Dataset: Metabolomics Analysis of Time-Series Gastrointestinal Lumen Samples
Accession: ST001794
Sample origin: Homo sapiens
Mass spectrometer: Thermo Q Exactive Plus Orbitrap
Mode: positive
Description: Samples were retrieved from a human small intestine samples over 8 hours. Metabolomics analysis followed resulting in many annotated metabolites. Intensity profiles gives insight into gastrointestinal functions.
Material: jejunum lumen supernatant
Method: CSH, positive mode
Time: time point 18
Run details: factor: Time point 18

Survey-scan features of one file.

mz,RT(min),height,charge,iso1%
381.081,0.39,2.3e5,-,-
571.315,0.39,2.3e5,-,-
127.039,0.39,1.8e5,-,-
280.265,0.39,1.5e5,-,-
135.102,0.39,6.2e5,-,-
297.155,0.39,4.5e5,-,-
166.073,0.39,3.7e5,-,-
182.082,0.39,2.7e5,-,-
823.142,0.39,2.0e5,-,-
213.228,0.39,1.2e5,-,-
245.075,0.40,6.3e5,-,-
296.171,0.40,5.8e5,-,-
189.074,0.40,5.3e5,-,-
188.071,0.40,2.8e5,-,-
139.051,0.40,1.7e5,-,-
279.135,0.40,1.5e5,-,-
246.244,0.40,1.2e5,-,-
412.211,0.40,1.2e5,-,-
275.111,0.40,1.1e5,-,-
139.123,0.41,6.1e5,-,-
232.155,0.41,5.5e5,-,-
433.094,0.41,4.0e5,-,-
214.145,0.41,3.4e5,-,-
258.111,0.41,3.3e5,-,-
241.204,0.41,2.9e5,2,48
245.101,0.41,2.7e5,-,-
150.113,0.41,2.6e5,-,-
158.118,0.41,2.5e5,-,-
164.129,0.41,2.2e5,-,-
429.176,0.41,1.9e5,-,-
432.282,0.41,1.8e5,-,-
254.162,0.41,1.7e5,-,-
144.102,0.41,1.6e5,-,-
231.085,0.41,1.4e5,-,-
237.077,0.41,1.4e5,-,-
120.081,0.41,1.3e5,-,-
476.309,0.41,1.3e5,-,-
185.065,0.41,1.3e5,-,-
719.336,0.41,1.2e5,-,-
302.306,0.41,1.1e5,-,-
